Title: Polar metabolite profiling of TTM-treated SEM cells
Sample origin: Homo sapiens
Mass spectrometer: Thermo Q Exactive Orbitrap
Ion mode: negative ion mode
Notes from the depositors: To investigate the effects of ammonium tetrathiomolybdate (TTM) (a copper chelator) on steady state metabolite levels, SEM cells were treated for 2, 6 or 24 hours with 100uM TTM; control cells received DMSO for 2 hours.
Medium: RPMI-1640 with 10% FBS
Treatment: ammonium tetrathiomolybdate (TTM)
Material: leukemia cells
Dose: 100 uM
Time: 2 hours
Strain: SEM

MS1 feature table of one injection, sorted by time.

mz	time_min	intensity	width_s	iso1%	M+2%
222.040	2.93	8.4e5	20	-	-
202.035	2.93	7.9e5	10	-	-
224.020	2.93	6.8e5	29	-	-
127.040	2.93	5.9e5	33	-	-
179.988	2.93	5.0e5	58	-	-
347.098	2.93	4.9e5	10	-	-
110.024	2.93	4.9e5	14	-	-
359.062	2.93	3.9e5	23	-	-
179.035	2.93	3.6e5	30	-	-
237.040	2.93	3.5e5	57	-	-
257.066	2.93	3.2e5	27	-	-
310.002	2.93	2.9e5	21	-	-
341.051	2.93	2.8e5	35	-	-
173.045	2.93	2.6e5	43	-	-
266.066	2.93	2.6e5	42	-	-
195.066	2.93	2.5e5	44	-	-
264.051	2.93	2.2e5	39	-	-
158.986	2.93	2.0e5	9	-	-
110.991	2.95	1.7e6	9	-	-
137.024	2.95	7.8e5	17	-	-
297.061	2.95	5.3e5	40	-	-
122.024	2.95	4.9e5	42	-	-
213.040	2.97	1.2e6	21	-	-
196.061	2.97	8.2e5	29	-	-
181.050	2.97	3.9e5	29	-	-
187.061	2.97	3.2e5	22	-	-
269.066	2.97	2.7e5	32	-	-
328.013	2.97	2.4e5	10	-	-
463.902	2.97	2.0e5	10	-	-
146.024	2.97	2.0e5	18	-	-
210.040	2.99	1.4e6	39	-	-
426.285	2.99	5.8e5	47	-	-
253.035	2.99	5.8e5	36	-	-
317.051	2.99	5.3e5	18	-	-
312.072	2.99	2.9e5	15	-	-
153.019	2.99	2.7e5	35	-	-
268.046	2.99	2.1e5	34	-	-
126.968	3.01	2.7e6	9	-	-
287.040	3.01	1.4e6	20	13	-
196.025	3.01	9.2e5	54	-	-
139.040	3.01	8.4e5	30	-	-
142.051	3.01	6.9e5	15	-	-
151.040	3.01	5.4e5	63	-	-
343.067	3.01	4.4e5	24	-	-
421.046	3.01	3.4e5	10	-	-
169.050	3.01	2.9e5	22	-	-
327.072	3.01	2.6e5	30	-	-
280.046	3.01	2.5e5	46	-	-
370.929	3.01	2.2e5	18	-	-
355.067	3.01	2.1e5	21	-	-
96.009	3.01	2.0e5	76	-	-
197.056	3.03	8.0e5	10	-	-
216.933	3.03	5.8e5	26	-	-
139.051	3.03	5.6e5	24	-	-
178.984	3.03	5.4e5	29	-	-
469.055	3.03	5.1e5	9	-	-
123.020	3.03	4.0e5	12	-	-
365.045	3.03	3.7e5	14	-	-
261.980	3.03	2.0e5	9	-	-
152.971	3.05	2.4e6	30	-	-
151.051	3.05	2.2e6	24	-	-
151.963	3.05	1.2e6	38	-	-
462.898	3.05	8.9e5	20	-	-
480.890	3.05	5.4e5	16	-	-
256.046	3.05	2.5e5	22	-	-
166.998	3.05	2.3e5	8	-	-
183.029	3.07	1.3e6	17	-	-
260.922	3.07	1.0e6	28	-	-
124.040	3.07	9.0e5	18	-	-
234.061	3.07	7.4e5	14	-	-
167.035	3.07	6.5e5	36	-	-
276.044	3.07	4.1e5	14	-	-
274.984	3.07	3.6e5	16	-	-
154.966	3.07	2.9e5	8	-	-
287.077	3.07	2.4e5	12	-	-
296.077	3.07	2.1e5	30	-	-
168.030	3.09	2.1e6	15	-	-
392.985	3.09	1.7e6	24	-	-
123.008	3.09	1.6e6	7	-	-
83.014	3.09	1.2e6	25	-	-
228.051	3.09	1.1e6	17	-	-
551.017	3.09	9.8e5	12	-	-
212.056	3.09	8.9e5	32	-	-
458.942	3.09	5.2e5	14	-	-
285.061	3.09	5.0e5	25	-	-
315.071	3.09	3.7e5	24	-	-
245.030	3.09	3.3e5	23	-	-
197.045	3.09	3.2e5	38	-	-
177.996	3.09	3.2e5	21	-	-
123.045	3.09	2.8e5	31	-	-
340.067	3.09	2.4e5	16	-	-
266.030	3.09	2.1e5	10	-	-
319.067	3.09	2.0e5	13	-	-
243.050	3.11	1.5e6	23	-	-
167.993	3.11	1.3e6	13	-	-
273.061	3.11	8.9e5	18	-	-
168.966	3.11	8.0e5	29	-	-
411.963	3.11	5.8e5	22	-	-
282.061	3.11	5.1e5	23	-	-
236.056	3.11	3.4e5	29	-	-
199.982	3.11	3.2e5	22	-	-
117.055	3.11	2.6e5	8	-	-
224.056	3.12	6.0e5	53	-	-
413.029	3.12	5.0e5	10	-	-
164.035	3.12	3.5e5	40	-	-
345.046	3.12	3.3e5	17	-	-
181.061	3.12	2.6e5	30	-	-
380.055	3.14	1.3e6	40	-	-
231.050	3.14	1.3e6	10	-	-
171.029	3.14	1.1e6	17	-	-
319.969	3.14	6.4e5	15	-	-
277.056	3.14	2.9e5	35	-	-
264.072	3.14	2.4e5	9	-	-
151.993	3.14	2.3e5	61	-	-
235.121	3.14	2.2e5	16	-	-
170.991	3.14	2.2e5	8	-	-
124.991	3.16	2.9e6	11	-	-
275.040	3.16	2.9e6	17	-	-
147.030	3.16	1.6e6	18	-	-
107.061	3.16	1.3e6	14	-	-
271.045	3.16	7.6e5	35	-	-
414.919	3.16	7.0e5	29	-	-
183.077	3.16	6.8e5	13	-	-
159.066	3.16	5.2e5	11	-	-
317.087	3.16	4.8e5	15	-	-
258.061	3.16	3.8e5	21	-	-
888.852	3.16	3.3e5	7	-	-
143.035	3.16	3.3e5	27	-	-
145.050	3.16	3.1e5	17	-	-
73.029	3.16	3.1e5	15	-	-
214.035	3.16	2.8e5	27	-	-
450.915	3.16	2.5e5	6	-	-
89.024	3.18	9.9e5	24	-	-
185.045	3.18	6.5e5	41	-	-
165.067	3.18	5.1e5	32	-	-
400.948	3.18	4.2e5	10	-	-
394.979	3.18	2.8e5	10	-	-
167.988	3.18	2.7e5	10	-	-
71.014	3.18	2.7e5	14	-	-
165.092	3.18	2.1e5	7	-	-
117.019	3.20	7.5e5	18	-	-
877.868	3.20	6.9e5	16	-	-
283.045	3.20	5.0e5	51	-	-
754.976	3.20	3.2e5	8	-	-
169.997	3.20	2.8e5	13	-	-
158.046	3.20	2.7e5	14	-	-
315.035	3.20	2.6e5	18	-	-
105.019	3.22	8.4e5	48	-	-
113.024	3.22	6.7e5	55	-	-
133.040	3.22	6.6e5	14	-	-
165.030	3.22	6.5e5	23	-	-
153.988	3.22	5.9e5	8	-	-
99.009	3.22	5.6e5	9	-	-
327.028	3.24	1.5e6	25	-	-
184.970	3.24	7.0e5	9	-	-
140.971	3.24	4.5e5	8	-	-
412.955	3.24	3.7e5	16	-	-
331.067	3.26	4.7e5	20	-	-
227.056	3.26	3.7e5	9	-	-
111.045	3.26	3.5e5	9	-	-
125.024	3.28	6.3e5	13	-	-
110.024	3.28	5.6e5	9	-	-
184.957	3.30	2.0e6	8	-	-
106.736	3.30	1.7e6	11	-	-
152.982	3.30	9.1e5	8	-	-
136.059	3.30	7.5e5	14	-	-
886.855	3.30	7.3e5	17	-	-
427.169	3.30	4.4e5	18	-	-
203.056	3.30	4.2e5	14	-	-
180.996	3.30	3.7e5	69	-	-
156.966	3.32	2.1e6	16	-	-
876.866	3.32	1.9e6	15	-	-
448.918	3.32	1.5e6	20	-	-
136.040	3.32	7.6e5	54	-	-
335.946	3.32	7.6e5	17	-	-
171.066	3.32	3.0e5	8	-	-
293.952	3.34	9.5e5	18	-	-
109.040	3.34	9.2e5	38	-	-
878.863	3.34	8.1e5	11	-	-
169.987	3.34	6.6e5	9	-	-
263.954	3.34	5.9e5	9	-	-
404.928	3.34	5.8e5	14	-	-
94.989	3.34	3.1e5	9	-	-
106.736	3.35	2.0e6	10	-	-
187.960	3.35	1.4e6	18	-	-
308.959	3.35	1.3e6	17	-	-
526.860	3.35	1.2e6	23	-	-
166.051	3.35	1.2e6	22	-	-
428.902	3.35	1.1e6	10	-	-
153.988	3.35	1.1e6	8	-	-
226.072	3.35	8.8e5	17	-	-
170.009	3.35	6.9e5	22	-	-
301.056	3.35	5.2e5	33	-	-
168.066	3.35	3.5e5	11	-	-
261.958	3.37	3.1e6	25	-	-
171.961	3.37	7.5e5	14	-	-
154.981	3.37	4.5e5	21	-	-
94.990	3.37	4.0e5	8	-	-
269.030	3.37	3.4e5	18	-	-
123.998	3.39	1.2e6	10	-	-
187.948	3.39	7.9e5	15	-	-
116.964	3.39	7.2e5	14	-	-
143.958	3.39	6.0e5	17	-	-
157.014	3.39	5.3e5	11	-	-
212.964	3.41	3.4e6	29	-	-
185.960	3.41	2.6e6	31	-	-
155.962	3.41	1.4e6	15	-	-
111.056	3.41	1.2e6	13	-	-
84.975	3.41	8.1e5	19	-	-
140.989	3.41	7.8e5	13	-	-
187.964	3.41	5.4e5	16	-	-
83.991	3.41	5.3e5	14	-	-
149.997	3.43	2.5e6	9	-	-
230.962	3.43	1.0e6	15	-	-
291.071	3.43	9.7e5	3	-	-
186.952	3.43	6.8e5	8	-	-
144.959	3.45	1.5e6	20	-	-
231.954	3.45	9.5e5	14	-	-
126.990	3.45	8.9e5	14	-	-
75.008	3.45	6.3e5	9	-	-
200.955	3.47	2.6e6	24	-	-
139.963	3.47	1.7e6	24	-	-
302.966	3.47	1.6e6	21	-	-
113.960	3.47	1.6e6	28	-	-
109.983	3.47	1.1e6	16	-	-
127.976	3.47	9.8e5	17	-	-
111.986	3.47	9.6e5	14	-	-
95.014	3.47	8.0e5	16	-	-
139.981	3.47	7.0e5	17	-	-
169.007	3.47	5.3e5	22	-	-
108.975	3.49	1.3e6	28	-	-
844.893	3.49	1.3e6	13	-	-
175.024	3.49	1.2e6	11	-	-
155.035	3.49	1.1e6	21	-	-
213.466	3.49	7.6e5	6	-	-
91.437	3.49	6.1e5	6	-	-
184.061	3.51	2.1e6	10	-	-
109.987	3.51	1.1e6	21	-	-
136.989	3.51	7.6e5	13	-	-
520.962	3.53	1.3e6	13	-	-
291.948	3.53	1.1e6	23	-	-
185.009	3.53	1.0e6	10	-	-
141.955	3.55	1.9e6	31	-	-
137.035	3.55	1.5e6	7	-	-
92.014	3.55	1.4e6	26	-	-
258.976	3.56	2.3e6	8	-	-
190.969	3.56	1.4e6	25	-	-
230.994	3.56	1.2e6	9	-	-
813.923	3.56	1.2e6	9	-	-
172.953	3.56	8.1e5	22	-	-
156.966	3.58	2.6e6	18	-	-
395.994	3.58	1.8e6	9	-	-
490.114	3.58	1.6e6	10	-	-
494.889	3.60	2.8e6	24	-	-
173.025	3.62	1.7e6	17	-	-
197.982	3.64	2.0e6	7	-	-
416.946	3.66	2.2e6	21	-	-
139.023	3.68	3.1e6	7	-	-
153.988	3.76	2.6e6	21	-	-
138.991	3.76	2.4e6	11	-	-
138.968	3.79	3.1e6	49	-	-
105.021	3.79	2.2e6	22	-	-
212.017	3.81	2.9e6	16	-	-
126.986	3.81	2.1e6	23	-	-
218.990	3.81	1.9e6	11	-	-
305.978	3.83	2.0e6	10	-	-
202.987	3.85	3.3e6	11	-	-
262.983	3.87	3.4e6	8	-	-
154.996	3.87	3.2e6	22	-	-
156.996	3.87	1.7e6	10	-	-
141.985	3.89	1.7e6	13	-	-
395.175	3.91	2.6e6	23	-	-
812.921	3.97	3.7e6	37	-	-
246.984	3.97	3.3e6	20	-	-
201.996	3.97	2.4e6	26	-	-
258.094	3.99	3.3e6	26	-	-
241.974	3.99	3.1e6	31	-	-
170.991	3.99	2.3e6	25	-	-
75.008	4.00	2.3e6	15	-	-
260.968	4.02	3.3e6	31	-	-
189.979	4.02	3.1e6	44	-	-
126.986	4.02	2.2e6	11	-	-
153.988	4.04	3.5e6	79	-	-
257.867	4.04	3.4e6	16	-	-
154.993	4.04	2.4e6	37	-	-
199.990	4.06	2.6e6	8	-	-
235.977	4.08	3.7e6	67	-	-
246.984	4.20	2.6e6	10	-	-
229.015	4.22	3.6e6	29	-	-
154.993	4.22	3.1e6	10	-	-
212.017	4.25	3.6e6	17	-	-
151.993	4.25	2.7e6	9	-	-
236.968	4.27	2.2e6	13	-	-
156.996	4.31	2.6e6	8	-	-
176.983	4.33	3.1e6	41	-	-
173.006	4.33	3.0e6	18	-	-
82.996	4.33	2.4e6	10	-	-
188.983	4.37	3.7e6	65	-	-
94.996	4.41	3.2e6	66	-	-
201.996	4.43	2.8e6	24	-	-
215.987	4.46	2.3e6	10	-	-
178.987	4.52	3.3e6	40	-	-
219.982	4.52	2.2e6	8	-	-
78.905	4.54	2.1e6	57	-	-
120.999	4.56	3.4e6	32	-	-
197.991	4.58	3.2e6	23	-	-
395.175	4.58	2.8e6	29	-	-
176.983	4.58	2.6e6	9	-	-
82.996	4.60	2.1e6	7	-	-
170.991	4.62	3.0e6	39	-	-
88.106	4.64	3.4e6	64	-	-
258.092	4.68	3.5e6	31	-	-
230.994	4.68	3.3e6	39	-	-
184.022	4.68	3.2e6	24	-	-
88.107	4.69	2.3e6	32	-	-
246.984	4.71	3.1e6	10	-	-
88.217	4.71	1.6e6	6	-	-
78.905	4.73	2.2e6	24	-	-
214.995	4.79	3.1e6	31	-	-
88.105	4.81	3.6e6	74	-	-
235.977	4.81	3.2e6	15	-	-
155.976	4.81	2.8e6	14	-	-
141.985	4.81	2.2e6	13	-	-
176.983	4.83	3.1e6	9	-	-
200.013	4.85	3.1e6	79	-	-
257.870	4.85	2.9e6	18	-	-
168.045	4.89	2.8e6	13	-	-
91.731	4.91	2.6e6	80	-	-
246.984	4.92	2.5e6	7	-	-
257.955	4.94	3.2e6	8	-	-
139.023	4.94	2.8e6	23	-	-
108.003	4.96	1.9e6	7	-	-
140.990	4.98	1.2e6	13	-	-
138.002	5.00	3.2e6	13	-	-
269.030	5.00	2.7e6	13	-	-
202.987	5.00	2.3e6	9	-	-
246.023	5.00	1.8e6	9	-	-
214.009	5.00	1.6e6	15	-	-
335.016	5.04	2.3e6	6	-	-
394.757	5.04	2.2e6	14	-	-
316.039	5.06	2.4e6	18	-	-
154.996	5.06	2.4e6	24	-	-
199.022	5.06	2.3e6	11	-	-
196.040	5.06	1.9e6	21	-	-
259.045	5.06	1.4e6	20	-	-
126.986	5.08	2.5e6	26	-	-
75.009	5.10	1.3e6	8	-	-
80.965	5.12	3.3e6	14	-	-
277.008	5.12	2.7e6	23	-	-
123.008	5.13	1.5e6	25	-	-
228.996	5.15	1.7e6	13	-	-
129.019	5.15	1.4e6	29	-	-
198.985	5.19	1.0e6	7	-	-
255.232	5.21	2.0e6	39	-	-
188.983	5.21	1.5e6	6	-	-
212.017	5.21	1.5e6	20	-	-
394.751	5.23	1.8e6	8	-	-
395.014	5.25	2.5e6	7	-	-
154.003	5.25	1.9e6	20	-	-
214.995	5.25	1.3e6	15	-	-
157.062	5.25	1.2e6	11	-	-
108.003	5.25	9.3e5	11	-	-
335.061	5.27	3.3e6	55	-	-
243.990	5.27	1.2e6	10	-	-
306.966	5.29	3.0e6	21	-	-
566.977	5.29	1.2e6	7	-	-
189.979	5.29	1.1e6	13	-	-
244.007	5.29	1.0e6	11	-	-
184.061	5.29	1.0e6	21	-	-
625.949	5.31	2.4e6	55	-	-
197.982	5.31	2.1e6	9	-	-
246.023	5.31	1.3e6	29	-	-
230.994	5.31	1.1e6	17	-	-
176.983	5.31	9.6e5	9	-	-
228.007	5.35	9.6e5	17	-	-
261.973	5.36	1.7e6	13	-	-
394.751	5.36	1.5e6	9	-	-
87.996	5.38	3.6e6	31	-	-
795.939	5.38	3.2e6	5	-	-
153.992	5.38	3.1e6	21	-	-
200.013	5.38	1.4e6	10	-	-
228.950	5.40	2.1e6	26	-	-
395.173	5.40	1.5e6	12	-	-
257.959	5.42	1.4e6	7	-	-
395.014	5.44	1.7e6	22	-	-
283.263	5.44	7.0e5	8	-	-
270.061	5.46	1.6e6	30	-	-
494.889	5.46	1.0e6	15	-	-
243.989	5.46	1.0e6	8	-	-
566.977	5.46	8.3e5	10	-	-
166.054	5.48	1.8e6	30	-	-
396.933	5.48	1.4e6	9	-	-
100.040	5.48	1.3e6	8	-	-
117.019	5.48	1.2e6	29	-	-
186.956	5.48	9.4e5	15	-	-
309.992	5.48	9.0e5	10	-	-
98.993	5.48	8.7e5	15	-	-
98.025	5.50	2.8e6	45	-	-
395.180	5.52	1.7e6	18	-	-
134.007	5.52	1.0e6	11	-	-
